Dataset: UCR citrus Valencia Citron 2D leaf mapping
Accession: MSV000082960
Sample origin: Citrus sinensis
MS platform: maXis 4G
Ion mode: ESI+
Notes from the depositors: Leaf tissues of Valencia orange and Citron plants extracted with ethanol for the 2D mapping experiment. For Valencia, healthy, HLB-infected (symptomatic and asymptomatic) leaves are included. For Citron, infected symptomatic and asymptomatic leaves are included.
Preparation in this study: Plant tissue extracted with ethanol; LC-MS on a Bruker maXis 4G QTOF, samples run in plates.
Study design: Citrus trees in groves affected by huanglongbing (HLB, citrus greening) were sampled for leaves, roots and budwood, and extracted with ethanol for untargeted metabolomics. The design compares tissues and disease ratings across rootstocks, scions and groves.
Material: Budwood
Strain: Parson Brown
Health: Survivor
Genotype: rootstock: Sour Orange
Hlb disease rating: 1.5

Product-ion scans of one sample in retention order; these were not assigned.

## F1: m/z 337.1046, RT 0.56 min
m/z,Rel. Int.
113.9640,0.57
150.0577,1.00
175.0412,0.71
191.0034,0.54
196.9154,0.46
210.0237,0.77
214.9716,0.86
249.0509,0.74
253.0238,0.57
258.8952,0.57
266.9984,0.77
268.0235,0.57
281.0253,0.86
290.9563,0.51
312.9353,0.94
313.2160,0.63
316.9052,0.54
316.9580,0.49
317.9328,0.66
319.8693,1.00
324.8449,0.43
327.9007,0.71
332.8666,0.86
335.0673,0.54
335.0897,0.63

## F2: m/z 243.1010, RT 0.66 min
m/z,Rel. Int.
95.0848,0.08
131.0488,0.29
145.0641,0.11
155.0605,0.10
159.0036,0.10
164.0712,0.08
173.0672,0.08
175.0447,0.14
185.0573,0.08
187.0400,0.26
188.0353,0.08
189.0164,0.09
189.0499,0.36
190.0600,0.26
191.0264,0.12
191.9705,0.10
196.9194,0.09
201.0525,0.15
209.0306,0.09
212.0836,0.14
215.0669,0.10
220.0457,0.09
224.1734,0.08
227.0688,0.08
229.0825,0.15
234.9592,0.08
241.1542,0.09
243.1040,1.00

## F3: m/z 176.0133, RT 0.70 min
m/z,Rel. Int.
125.0000,0.35
133.0139,0.09
134.9430,0.36
141.0469,0.22
149.9991,0.16
150.0175,0.27
156.9656,0.17
158.0044,0.41
158.9700,0.40
166.9862,0.14
167.0215,0.13
169.9319,0.18
171.9734,0.26
174.0559,0.14
176.0119,1.00

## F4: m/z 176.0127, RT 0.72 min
m/z,Rel. Int.
79.0536,0.28
88.0156,0.36
125.0046,0.30
132.0380,0.65
134.9441,0.28
134.9977,0.30
148.0518,0.35
151.9806,0.46
152.9523,0.28
156.9688,0.70
158.0032,1.00
168.9589,0.23
176.0101,0.49

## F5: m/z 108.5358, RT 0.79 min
m/z,Rel. Int.
86.0078,0.27
87.0036,1.00
96.0082,0.42

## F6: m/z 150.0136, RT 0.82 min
m/z,Rel. Int.
84.9541,0.09
102.9715,0.07
103.0562,0.07
103.9992,0.15
122.0161,0.16
128.0183,0.04
128.0763,0.12
132.0042,0.14
137.0184,0.09
150.0152,1.00

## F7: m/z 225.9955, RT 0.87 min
m/z,Rel. Int.
105.0315,0.14
129.0758,0.16
131.0475,0.28
137.9980,0.24
147.0442,0.14
149.0569,0.11
151.0345,0.18
156.9697,0.21
160.9473,0.11
163.9391,0.16
169.0833,0.14
174.9873,0.16
175.0388,0.69
178.9507,0.29
181.9458,0.16
183.0791,0.18
184.9691,1.00
187.0352,0.27
193.0000,0.12
201.0902,0.13
202.9840,0.22
207.9847,0.26
213.0523,0.25
214.0635,0.68
214.9672,0.12
216.9292,0.11
219.0183,0.18
220.9988,0.18

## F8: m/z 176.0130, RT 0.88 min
m/z,Rel. Int.
106.9908,0.14
125.0020,0.15
129.0156,0.17
132.0357,0.15
134.9350,0.08
136.9396,0.19
140.0216,0.22
142.0389,0.21
151.9411,0.15
156.9604,0.14
158.0040,1.00
159.0647,0.22
170.9604,0.14
176.0121,0.69

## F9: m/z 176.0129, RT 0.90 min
m/z,Rel. Int.
84.9613,0.50
106.9898,0.31
113.0592,0.42
132.0023,0.37
134.9866,0.35
150.0126,0.42
151.9212,0.42
156.9639,0.23
158.0051,1.00
161.0453,0.60
170.0379,0.60
176.0148,0.76

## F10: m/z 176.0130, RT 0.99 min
m/z,Rel. Int.
83.9539,0.36
114.9725,0.26
133.1005,0.32
133.9607,0.28
147.0398,0.21
150.0168,0.31
156.9617,1.00
158.0051,0.42

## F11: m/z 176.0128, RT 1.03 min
m/z,Rel. Int.
106.9925,0.70
115.9706,0.22
120.9527,0.32
124.9902,0.22
125.9843,0.34
130.0117,0.23
130.9987,0.34
135.1128,0.26
135.9894,0.27
138.9361,0.35
148.9761,0.28
150.0123,1.00
156.9548,0.18
158.0042,0.38
168.9712,0.38
173.0546,0.22
176.0098,0.85

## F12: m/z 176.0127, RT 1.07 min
m/z,Rel. Int.
106.9949,0.54
119.0478,0.33
125.0034,1.00
128.9875,0.36
149.0082,0.29
150.9619,0.23
158.0029,0.66
159.9603,0.27
161.0308,0.49
176.0157,0.36

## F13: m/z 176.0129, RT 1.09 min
m/z,Rel. Int.
124.0680,0.45
124.9790,0.53
132.0077,0.31
134.9904,0.38
139.0712,0.55
146.9563,0.53
152.0357,0.44
158.0018,1.00
176.0107,0.69

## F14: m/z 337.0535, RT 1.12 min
m/z,Rel. Int.
105.0357,0.07
121.1025,0.01
155.1062,0.03
168.0659,0.02
175.0381,0.03
177.0036,0.03
197.0069,0.02
202.9865,0.02
211.0916,0.02
215.0256,0.02
221.1859,0.04
221.8637,0.02
229.0940,0.04
230.0874,0.03
235.0098,0.02
242.9483,0.02
243.0096,0.05
258.8753,0.03
269.0464,0.02
278.9847,0.02
294.9152,0.05
296.9106,0.02
301.1129,0.03
306.0939,0.02
312.9310,0.02
320.0468,0.02
324.7624,0.03
337.0565,1.00

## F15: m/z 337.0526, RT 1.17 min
m/z,Rel. Int.
105.0329,0.03
173.0699,0.01
176.0695,0.01
187.0185,0.01
189.0078,0.01
192.1018,0.01
193.0638,0.01
217.0181,0.01
218.0530,0.01
222.0227,0.01
225.9961,0.01
229.0843,0.01
231.0516,0.01
234.1468,0.01
238.9500,0.01
239.0249,0.01
252.0337,0.01
271.0925,0.01
284.0648,0.01
284.8708,0.01
293.0880,0.01
294.9184,0.01
295.0584,0.01
304.0733,0.01
319.0389,0.03
321.1441,0.01
331.9753,0.01
337.0529,1.00

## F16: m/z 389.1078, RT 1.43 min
m/z,Rel. Int.
85.0306,0.06
117.0343,0.06
127.0403,0.07
145.0282,0.21
165.0541,0.13
177.0542,1.00
178.0563,0.12
231.0611,0.09
249.0715,0.11

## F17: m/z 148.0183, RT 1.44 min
m/z,Rel. Int.
124.9949,0.05
130.0049,0.17
130.0801,0.06
132.9912,0.13
133.9791,0.09
148.0198,1.00

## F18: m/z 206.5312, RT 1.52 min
m/z,Rel. Int.
98.9784,0.21
105.0343,1.00
106.0350,0.10
116.9843,0.04
119.0466,0.06
137.0275,0.11
146.0531,0.08
147.0446,0.08
149.0585,0.09
150.9900,0.14
158.0306,0.12
158.9733,0.07
158.9953,0.12
163.9404,0.06
168.9362,0.06
169.0000,0.07
174.9600,0.06
174.9892,0.11
176.9841,0.07
177.0095,0.08
179.0202,0.07
184.9725,0.14
197.0566,0.08

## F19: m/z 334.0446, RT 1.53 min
m/z,Rel. Int.
105.0330,1.00
106.0360,0.11
123.0451,0.04
149.0552,0.08
177.0108,0.04
215.0231,0.06
239.0264,0.05
267.0020,0.05
297.0603,0.25
334.0471,0.07

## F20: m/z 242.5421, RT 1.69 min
m/z,Rel. Int.
86.0961,0.47
97.0228,0.17
98.9762,0.14
103.0415,0.19
105.0738,0.21
117.0333,0.29
127.0409,0.19
131.0471,0.41
147.0424,0.17
159.0449,0.60
159.9778,0.27
170.0371,0.15
175.0410,0.31
177.0054,0.32
177.0536,0.63
189.0570,1.00
191.0254,0.18
195.0103,0.20
199.0430,0.29
203.0720,0.30
205.1267,0.16
211.0728,0.17
213.0629,0.34
220.0362,0.15
223.0161,0.18
226.1125,0.17
232.0537,0.18
238.9911,0.20

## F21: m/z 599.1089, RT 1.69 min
m/z,Rel. Int.
117.0337,0.09
142.0264,0.05
145.0291,0.34
149.0568,0.05
177.0533,1.00
178.0624,0.09
211.0284,0.05
219.0327,0.06
254.1879,0.05
263.0873,0.05
287.0482,0.20
290.9967,0.09
295.0728,0.05
307.1456,0.05
311.0641,0.05
338.1093,0.06
352.0860,0.05
371.1697,0.05
382.9585,0.05
408.1434,0.05
420.1336,0.07
423.0140,0.09
441.0118,0.09
442.7617,0.05
460.1328,0.07
525.1343,0.05
543.1497,0.05
561.1482,0.09

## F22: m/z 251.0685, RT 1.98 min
m/z,Rel. Int.
89.9669,0.05
118.0643,0.16
120.0797,0.81
125.9907,0.05
128.0494,0.06
133.0414,0.07
146.0587,0.16
147.0652,0.04
164.0730,0.08
174.0192,0.05
175.0357,0.06
188.0706,0.33
195.0724,0.05
204.0872,0.09
206.0809,1.00
207.0826,0.10
221.8591,0.06
234.0731,0.07
234.9480,0.07
251.0685,0.15

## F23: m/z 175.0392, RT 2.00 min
m/z,Rel. Int.
91.0546,0.82
101.9578,0.26
106.9930,0.28
115.0561,0.19
120.0782,0.22
121.0319,0.25
124.9794,0.30
125.0045,0.42
126.0029,0.22
130.0426,0.20
131.9757,0.51
140.0226,0.41
145.0190,0.25
146.9997,0.32
151.0160,0.24
153.9944,0.32
155.0288,0.72
156.9736,0.22
158.0001,0.22
164.0329,1.00
167.0172,0.23
173.0026,0.29
173.0396,0.52
175.0384,1.00

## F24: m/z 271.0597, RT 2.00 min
m/z,Rel. Int.
120.0804,1.00
121.0852,0.10
162.0899,0.17
166.0840,0.20
172.0765,0.07
178.0546,0.07
202.0502,0.11
202.0854,0.30
206.0798,0.23
207.0828,0.09
220.0640,0.15
222.0450,0.07
226.0840,0.06
228.0623,0.08
229.0907,0.08
230.0800,0.11
234.0758,0.09
237.0691,0.12
238.0741,0.28
239.0818,0.07
240.0556,0.16
246.0418,0.15
249.0679,0.18
252.0876,0.09
253.0896,0.07
256.1301,0.24
264.0542,0.09
271.0622,0.89

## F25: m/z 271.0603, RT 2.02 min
m/z,Rel. Int.
120.0795,1.00
127.0002,0.11
131.0487,0.10
144.0789,0.32
166.0850,0.26
167.0857,0.11
172.0745,0.47
188.0745,0.19
192.0615,0.13
196.0631,0.11
202.0855,0.94
206.0806,0.40
216.1000,0.23
220.0604,0.26
226.0847,0.13
228.0665,0.22
234.0859,0.10
236.0550,0.11
237.0614,0.16
238.0749,0.33
240.0547,0.37
246.0403,0.18
249.0652,0.20
250.0653,0.13
252.0842,0.22
256.1334,0.62
264.0520,0.31
271.0566,0.80

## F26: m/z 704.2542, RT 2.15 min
m/z,Rel. Int.
135.0679,0.04
145.0272,0.17
146.0293,0.04
149.0833,0.32
150.0610,0.05
150.0908,0.41
151.0664,0.04
152.0706,0.08
170.0820,0.09
177.0538,1.00
178.0552,0.10
179.0676,0.04
322.0987,0.07
325.1054,0.11
326.1049,0.05
356.1186,0.06
373.1277,0.05
486.1828,0.05
487.1560,0.05
505.2059,0.04
507.1740,0.17
546.1879,0.05
684.2671,0.13
686.2450,0.06
702.1527,0.06
702.2767,0.81
704.2521,0.71

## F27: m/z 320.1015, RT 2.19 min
m/z,Rel. Int.
86.0947,0.13
98.9769,0.14
117.0687,0.14
117.9716,0.13
127.0435,0.16
132.9581,0.14
133.0663,0.13
143.0003,0.16
167.0682,0.25
170.0652,0.18
175.0717,0.15
177.0053,0.24
205.0389,0.20
214.0174,0.14
219.1034,0.15
249.1048,0.45
254.0008,0.17
269.0228,0.13
271.0509,0.14
281.0767,0.21
290.0909,0.26
293.1175,0.18
299.0888,0.21
310.1233,0.23
311.0908,0.28
312.1173,0.16
314.9221,0.17
320.1023,1.00

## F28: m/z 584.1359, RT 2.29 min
m/z,Rel. Int.
103.0397,0.12
119.0486,0.13
176.0415,0.18
179.0701,0.11
181.0822,0.12
198.9720,0.10
207.0651,1.00
219.0135,0.11
251.1084,0.10
284.0650,0.10
313.0746,0.11
314.0754,0.16
316.1446,0.11
337.1064,0.14
369.1040,0.11
377.0507,0.11
387.0436,0.14
398.0984,0.10
406.0602,0.14
417.0551,0.13
433.1460,0.10
443.0871,0.14
455.0954,0.29
495.0908,0.12
540.0555,0.10
548.1256,0.11
581.1913,0.18
584.1367,0.15

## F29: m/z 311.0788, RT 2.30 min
m/z,Rel. Int.
83.0216,0.04
107.0899,0.04
119.0488,0.07
123.0320,0.04
131.0375,0.05
147.0411,0.07
149.0145,0.07
151.0388,1.00
169.0529,0.06
175.0381,0.25
181.0507,0.06
207.0664,0.88
208.0687,0.10
223.0316,0.04
237.0319,0.21
240.9142,0.06
253.0400,0.12
254.0167,0.06
295.0874,0.05
296.0783,0.06
309.1032,0.05
309.1927,0.09
311.0743,0.12

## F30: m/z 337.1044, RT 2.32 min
m/z,Rel. Int.
98.9790,0.05
105.0331,0.04
143.1144,0.05
147.0438,0.05
175.0396,0.06
177.0558,0.08
185.0277,0.04
192.0362,0.04
207.0696,0.24
207.9813,0.04
221.9601,0.05
231.2050,0.04
234.9629,0.04
244.0353,0.05
254.0064,0.04
254.0415,0.05
265.0372,0.05
273.1614,0.04
283.0471,0.04
287.0398,0.05
290.0707,0.05
294.9147,0.08
302.0225,0.04
312.9322,0.04
316.0788,0.05
318.0821,0.04
324.8607,0.05
337.1041,1.00

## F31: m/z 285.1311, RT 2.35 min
m/z,Rel. Int.
95.0786,0.02
97.1000,0.02
130.0470,0.03
134.0643,0.03
143.0008,0.02
147.1083,0.03
181.0549,0.11
182.0547,0.05
185.0142,0.02
203.0196,0.04
207.1358,0.02
213.0551,0.02
215.0551,0.02
216.1034,0.03
221.0330,0.02
227.0951,0.02
230.0400,0.03
239.0335,0.03
252.0561,0.14
257.0601,0.03
257.0854,0.03
261.0615,0.08
263.0489,0.03
263.9057,0.02
266.2350,0.02
280.9567,0.02
281.2600,0.02
285.1314,1.00

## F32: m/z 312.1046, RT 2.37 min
m/z,Rel. Int.
140.9857,0.14
149.0602,0.56
151.0411,0.14
158.9974,0.19
167.0691,0.47
168.0773,0.14
177.0519,0.18
192.9996,0.11
195.0179,0.16
209.0617,0.10
210.0546,0.10
211.0173,0.11
225.0829,0.10
231.0736,0.09
232.0908,0.12
240.0840,0.26
240.8895,0.10
243.0181,0.11
249.0897,0.11
261.0627,0.14
273.8873,0.10
278.0881,0.10
282.1099,0.10
283.0080,0.11
295.0781,0.10
299.8995,0.19
303.0888,0.15
312.1062,1.00

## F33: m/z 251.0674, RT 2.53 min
m/z,Rel. Int.
85.0639,0.12
107.0808,0.15
117.0909,0.13
131.0866,0.12
135.1132,0.28
138.9742,0.11
139.0639,0.13
144.0539,0.11
146.0649,0.11
149.0179,0.14
159.0792,0.28
173.0606,0.18
179.9964,0.12
185.0388,0.11
192.0391,0.17
204.0739,0.16
205.0845,0.12
214.0164,0.12
219.1036,0.30
223.0211,0.12
226.9527,0.14
229.0833,0.35
234.9435,0.23
238.0798,0.55
239.0336,0.12
242.0661,0.15
249.1093,0.73
251.0687,1.00

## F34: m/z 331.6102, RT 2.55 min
m/z,Rel. Int.
106.0409,0.05
123.0445,0.08
124.0521,0.06
137.0597,0.07
151.0359,0.06
157.0356,0.05
167.0701,1.00
168.0732,0.11
169.0729,0.05
172.0388,0.08
172.0877,0.06
181.0002,0.05
193.0432,0.05
202.0394,0.07
223.0296,0.09
237.0273,0.06
254.0444,0.05
282.0902,0.08
291.0897,0.06
293.0615,0.05
296.0591,0.06
297.0721,0.05
309.0667,0.06
311.0833,0.20
311.2173,0.05
320.1004,0.31
329.0862,0.10
329.1135,0.07

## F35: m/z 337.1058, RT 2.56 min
m/z,Rel. Int.
95.0523,0.05
113.0555,0.05
136.0418,0.04
137.0610,0.21
145.0833,0.09
149.0506,0.05
175.0400,0.06
177.0584,0.04
207.0662,0.10
209.0496,0.05
212.0512,0.08
215.0614,0.05
219.0210,0.08
242.0738,0.04
262.0321,0.04
269.0759,0.05
284.8792,0.04
292.0238,0.06
294.9153,0.06
296.0988,0.04
305.0972,0.14
311.1125,0.04
312.9325,0.04
315.0928,0.05
322.9002,0.06
325.1221,0.04
335.1770,0.05
337.1051,1.00

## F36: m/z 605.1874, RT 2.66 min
m/z,Rel. Int.
142.0202,0.03
145.0283,0.05
147.0445,0.05
159.1294,0.04
177.0525,0.07
181.0462,0.07
207.0701,0.08
235.0532,0.05
276.9088,0.04
281.0823,0.03
299.0537,0.03
326.1167,0.04
341.2607,0.03
345.2512,0.03
391.0969,0.04
392.1046,0.04
409.0683,0.04
413.0684,0.03
488.6553,0.04
547.2033,0.05
568.0347,0.04
573.1678,0.04
596.1270,0.04
598.7184,0.04
600.0702,0.04
602.1736,0.05
603.1719,0.15
605.1872,1.00

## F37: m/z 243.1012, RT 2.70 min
m/z,Rel. Int.
95.0489,0.06
129.0687,0.06
131.0478,0.30
145.0722,0.07
154.9811,0.06
157.0530,0.06
175.0415,0.07
182.0464,0.06
184.0506,0.05
185.0539,0.05
187.0188,0.06
187.0390,0.14
189.0263,0.06
189.0562,0.56
193.0268,0.05
195.0575,0.07
196.1776,0.05
197.1406,0.03
201.1271,0.05
202.9744,0.04
205.1155,0.05
212.0435,0.07
212.0800,0.05
213.0580,0.06
225.1123,0.07
235.0473,0.07
243.0981,1.00

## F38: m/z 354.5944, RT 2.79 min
m/z,Rel. Int.
85.0308,0.07
110.9752,0.10
129.0487,0.09
137.0578,0.21
151.0762,0.08
153.0176,0.34
177.0576,0.38
185.0137,0.09
189.0082,0.08
198.0310,0.07
201.0518,0.07
203.0215,0.07
221.0041,0.08
221.9956,0.08
237.0243,0.11
239.0238,0.10
252.0425,0.10
259.0472,0.15
281.0964,0.08
303.0842,0.53
304.0811,0.10
311.0442,0.07
322.0786,0.09
325.0748,0.76
326.0183,0.08
334.0809,0.45
343.0878,1.00
353.0687,0.08

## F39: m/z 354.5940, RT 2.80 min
m/z,Rel. Int.
97.0291,0.10
110.9741,0.10
137.0378,0.09
153.0202,0.37
154.0233,0.11
158.0309,0.09
161.0623,0.10
167.0735,0.14
177.0486,0.12
221.0749,0.08
237.0305,0.12
252.0597,0.10
260.0807,0.09
272.0858,0.11
290.0529,0.11
291.0491,0.11
301.0692,0.24
303.0844,1.00
305.0781,0.09
319.1073,0.10
321.1207,0.11
325.0822,0.47
334.0799,0.62
335.0804,0.17
337.1043,0.15
343.0823,0.52
344.0153,0.09
344.0891,0.12

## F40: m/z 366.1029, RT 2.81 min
m/z,Rel. Int.
85.0276,0.08
116.9882,0.05
153.0180,0.42
161.0102,0.10
175.0383,0.20
177.0540,0.30
179.0277,0.08
183.0005,0.05
185.0115,0.05
189.0059,0.07
189.0353,0.04
201.0029,0.07
207.0656,0.57
208.0683,0.05
210.0185,0.05
219.0172,0.16
237.0272,0.18
255.0397,0.05
301.0684,0.14
303.0864,0.82
304.0900,0.13
325.0775,0.49
333.0710,0.05
334.0825,0.90
343.0875,1.00
344.0809,0.08
351.1060,0.07
359.0421,0.10

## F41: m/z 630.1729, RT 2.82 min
m/z,Rel. Int.
129.0494,0.08
175.0356,0.11
205.0862,0.08
207.0695,0.06
301.0701,1.00
302.0544,0.07
302.0738,0.08
303.0883,0.30
304.0916,0.14
331.1039,0.14
337.1032,0.06
341.0128,0.06
357.0278,0.09
375.0381,0.14
377.0482,0.06
393.0504,0.15
395.0507,0.09
449.1458,0.09
463.1231,0.10
465.1406,0.10
475.1047,0.10
478.1347,0.09
609.1899,0.15
610.1817,0.08
611.1937,0.06
628.1480,0.08
628.6618,0.12
630.1771,0.13

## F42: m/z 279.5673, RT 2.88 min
m/z,Rel. Int.
98.9750,0.25
140.0001,0.42
158.0130,0.49
158.9910,0.45
162.0825,0.24
172.0962,0.23
176.0367,0.52
184.0841,0.34
185.9817,0.23
186.0093,0.48
189.0547,0.43
204.0204,0.39
204.9986,0.27
220.0475,0.29
221.0645,0.23
222.0268,0.71
228.7982,0.26
235.0312,0.30
235.9980,0.24
237.0615,0.28
237.0933,0.61
239.0294,0.26
239.0693,0.26
240.0389,1.00
263.0954,0.23
263.1398,0.24
265.0713,0.74
277.0840,0.25

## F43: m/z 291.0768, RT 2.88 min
m/z,Rel. Int.
135.0458,0.06
137.0572,0.07
158.0534,0.06
175.0373,0.06
176.0216,0.21
178.0217,0.06
186.0051,0.17
201.0545,0.10
204.0165,0.42
205.0689,0.09
207.0694,0.08
209.0489,0.08
222.0284,1.00
222.0701,0.13
224.1561,0.05
229.0639,0.06
229.0874,0.09
233.0581,0.08
234.0709,0.07
235.0657,0.06
236.0870,0.07
240.0409,0.07
251.0686,0.09
252.0782,0.07
264.0704,0.07
265.0867,0.16
269.0773,0.08
270.0820,0.06

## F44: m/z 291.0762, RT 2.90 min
m/z,Rel. Int.
94.1278,0.09
139.0123,0.10
139.9996,0.17
158.0139,0.46
160.0265,0.09
165.0656,0.08
167.9977,0.17
177.0006,0.08
180.0282,0.08
186.0055,0.12
190.0800,0.10
197.0113,0.09
200.0417,0.15
201.0586,0.21
203.0719,0.11
204.0177,0.26
205.0632,0.08
209.0517,0.08
222.0263,1.00
234.0570,0.09
237.0997,0.09
240.0409,0.14
241.0273,0.08
249.0531,0.13
250.0658,0.11
251.0734,0.29
261.0718,0.09
265.0891,0.19

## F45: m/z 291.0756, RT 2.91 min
m/z,Rel. Int.
137.0599,0.61
151.1077,0.16
175.0395,0.16
176.0201,0.28
177.1291,0.19
181.0464,0.22
184.9763,0.20
189.0639,0.21
201.0421,0.23
204.0217,0.50
207.0121,0.16
207.0511,0.18
211.0401,0.19
213.0055,0.19
222.0313,0.89
229.0831,0.21
248.0006,0.18
251.0711,1.00
256.0220,0.16
264.1133,0.23
265.0683,0.17
269.0808,0.60
269.1394,0.23
270.0566,0.53
276.0902,0.78
279.1045,0.22
282.2821,0.21
285.1491,0.24

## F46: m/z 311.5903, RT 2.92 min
m/z,Rel. Int.
149.0964,0.23
150.9688,0.21
151.0437,0.27
158.0157,0.50
167.1391,0.26
176.0617,0.28
181.0530,0.46
194.0375,0.23
201.0564,0.60
204.0183,0.50
222.0307,1.00
222.9843,0.24
229.0431,0.22
229.0652,0.26
233.0718,0.26
234.0605,0.30
240.0453,0.52
245.0533,0.40
265.0812,0.52
266.0697,0.28
267.0927,0.34
272.3128,0.22
274.0623,0.27
276.0941,0.47
292.0806,0.36
293.0782,0.23
302.0869,0.24
305.0820,0.40

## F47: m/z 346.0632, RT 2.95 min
m/z,Rel. Int.
81.0313,0.17
110.9758,0.13
116.9841,0.12
135.0474,0.11
138.0300,0.12
146.9917,0.11
162.9778,0.10
169.0185,0.11
175.0383,0.24
176.9532,0.10
177.0544,0.29
181.0475,0.22
182.0544,0.17
184.0169,0.11
201.0104,0.20
203.9905,0.12
219.0168,0.11
231.0242,0.15
260.0441,0.15
261.0300,0.36
272.0954,0.12
274.0385,0.16
289.0309,0.11
302.0620,0.11
303.0471,0.13
332.0543,0.47
333.0621,0.12
346.0634,1.00

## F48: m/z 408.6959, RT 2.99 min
m/z,Rel. Int.
95.0635,0.08
129.0517,0.07
130.0661,0.14
145.0373,0.08
169.0554,0.08
177.0556,0.11
213.0967,0.08
240.0149,0.07
272.7980,0.09
290.8972,0.08
300.0467,0.08
312.2061,0.09
313.0595,0.08
335.6600,0.08
346.0908,0.07
351.0785,0.08
361.0558,0.14
368.1112,0.07
376.0922,0.09
377.0977,0.17
379.1209,0.09
379.1706,0.36
379.6580,0.14
386.1194,0.09
389.1273,0.09
394.1028,0.08
397.0865,0.09
408.6950,1.00

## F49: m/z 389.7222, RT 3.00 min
m/z,Rel. Int.
86.0987,0.03
122.0249,0.04
130.0672,0.05
138.1310,0.05
159.0919,0.10
165.0913,0.03
169.0949,0.03
171.0871,0.04
185.1038,0.09
207.1037,0.05
237.1335,0.04
241.0746,0.03
244.1106,0.03
273.0960,0.03
284.1661,0.05
286.0347,0.04
298.1714,0.03
340.2042,0.09
340.7087,0.07
341.1921,0.04
354.1942,0.11
354.7037,0.10
365.1426,0.05
375.7223,0.25
376.2288,0.10
377.2348,0.03
381.2119,0.09
389.7224,1.00

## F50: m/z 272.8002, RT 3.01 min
m/z,Rel. Int.
93.0706,0.02
129.8481,0.02
130.0648,0.08
148.0708,0.02
151.0343,0.02
151.0743,0.02
158.0753,0.02
165.1089,0.03
171.0652,0.02
172.0730,0.02
200.1175,0.02
216.9374,0.02
220.1138,0.03
229.0828,0.01
229.9782,0.02
234.9467,0.06
241.0858,0.01
242.0642,0.03
243.9507,0.02
250.9444,0.02
251.0943,0.04
252.9660,0.02
253.1058,0.03
259.0992,0.02
262.1163,0.02
265.1216,0.03
271.1036,0.03
272.7995,1.00

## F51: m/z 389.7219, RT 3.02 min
m/z,Rel. Int.
142.9980,0.10
152.0487,0.09
159.0940,0.10
175.0387,0.13
180.0616,0.10
197.1404,0.08
211.0754,0.09
225.1133,0.09
269.0385,0.09
269.0790,0.10
276.1684,0.09
281.1207,0.11
309.1971,0.08
325.1034,0.10
326.0807,0.09
340.2044,0.20
341.6958,0.10
348.9379,0.08
352.2173,0.09
354.2082,0.10
354.6983,0.08
367.1017,0.08
367.8532,0.08
375.7286,0.08
376.1034,0.09
384.0482,0.08
388.1800,0.09
389.7235,1.00
